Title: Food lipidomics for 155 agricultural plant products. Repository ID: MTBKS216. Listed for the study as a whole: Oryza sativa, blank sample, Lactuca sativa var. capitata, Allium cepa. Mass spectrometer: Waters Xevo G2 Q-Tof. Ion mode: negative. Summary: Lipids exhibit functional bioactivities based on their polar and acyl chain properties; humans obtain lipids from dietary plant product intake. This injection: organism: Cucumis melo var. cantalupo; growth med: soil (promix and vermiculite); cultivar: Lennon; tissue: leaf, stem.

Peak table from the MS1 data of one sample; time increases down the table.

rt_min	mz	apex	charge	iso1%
6.14	703.612	6.9e2	-	-
6.14	691.437	3.7e2	-	-
6.14	705.612	3.0e2	-	-
6.15	195.809	7.4e2	-	-
6.15	1439.885	4.2e2	-	-
6.15	322.720	2.1e2	-	-
6.15	671.463	7.4e2	-	-
6.15	749.493	2.2e2	-	-
6.15	871.679	2.2e2	-	-
6.16	142.887	3.0e2	-	-
6.16	742.651	4.3e2	-	-
6.16	884.650	3.5e2	-	-
6.17	1005.750	7.4e2	-	-
6.17	872.663	4.0e2	1	72
6.17	1440.885	6.5e2	-	-
6.17	937.536	6.3e2	-	-
6.17	766.609	6.1e2	-	-
6.17	883.659	3.6e2	-	-
6.17	134.036	2.6e2	-	-
6.18	1066.758	4.1e2	-	-
6.18	693.455	3.6e2	-	-
6.18	1103.688	2.9e2	-	-
6.18	851.634	6.7e2	-	-
6.18	671.471	4.9e2	-	-
6.18	1067.726	3.1e2	-	-
6.18	1104.663	2.2e2	-	-
6.18	877.658	5.0e2	-	-
6.18	951.491	3.3e2	-	-
6.18	423.423	2.5e2	-	-
6.18	802.577	2.3e2	-	-
6.19	730.630	4.5e2	-	-
6.19	902.684	2.8e2	-	-
6.19	904.693	2.6e2	-	-
6.19	324.715	2.4e2	-	-
6.19	884.673	2.0e2	-	-
6.19	714.622	5.2e2	-	-
6.19	505.463	3.7e2	-	-
6.19	715.614	3.4e2	-	-
6.19	914.686	2.9e2	-	-
6.19	127.052	2.8e2	-	-
6.19	159.981	2.6e2	-	-
6.19	822.655	2.5e2	-	-
6.20	876.652	7.0e2	-	-
6.20	729.642	4.9e2	-	-
6.20	913.698	4.0e2	-	-
6.20	695.470	3.4e2	-	-
6.20	1088.704	3.1e2	-	-
6.20	672.457	3.0e2	-	-
6.20	652.505	2.5e2	-	-
6.20	107.027	2.2e2	-	-
6.20	1072.721	1.9e2	-	-
6.21	599.532	5.2e2	1	31
6.21	792.673	3.8e2	-	-
6.21	714.599	3.3e2	-	-
6.21	794.665	3.1e2	-	-
6.21	763.604	2.0e2	-	-
6.21	741.637	5.9e2	-	-
6.21	898.670	2.9e2	-	-
6.21	761.565	4.8e2	-	-
6.21	322.714	2.6e2	-	-
6.22	695.455	5.5e2	-	-
6.22	850.629	5.5e2	-	-
6.22	776.635	2.8e2	-	-
6.22	824.536	2.2e2	-	-
6.22	693.444	6.8e2	-	-
6.22	742.646	5.1e2	-	-
6.22	871.627	5.1e2	-	-
6.22	827.634	5.1e2	-	-
6.23	876.662	7.0e2	-	-
6.23	587.501	4.9e2	-	-
6.23	692.428	2.5e2	-	-
6.23	231.930	2.2e2	-	-
6.23	807.615	4.5e2	1	45
6.23	106.040	4.2e2	-	-
6.23	199.810	3.3e2	-	-
6.23	299.202	5.9e2	-	-
6.23	762.586	4.5e2	-	-
6.23	121.040	2.1e2	-	-
6.25	747.622	5.4e2	-	-
6.25	761.590	5.3e2	-	-
6.25	1031.757	4.9e2	-	-
6.25	1439.877	3.3e2	-	-
6.25	1093.759	2.9e2	-	-
6.25	903.672	2.4e2	-	-
6.25	952.560	2.3e2	-	-
6.25	505.474	2.8e2	-	-
6.25	137.009	2.0e2	-	-
6.25	945.745	5.1e2	-	-
6.25	825.622	4.2e2	-	-
6.25	134.039	4.0e2	-	-
6.25	950.607	3.2e2	-	-
6.25	692.446	2.1e2	-	-
6.26	795.624	6.6e2	1	31
6.26	959.734	4.9e2	1	50
6.26	749.621	4.5e2	-	-
6.26	934.705	4.2e2	-	-
6.26	142.884	3.5e2	-	-
6.26	187.943	3.0e2	-	-
6.26	871.578	3.3e2	-	-
6.26	599.518	1.9e2	-	-
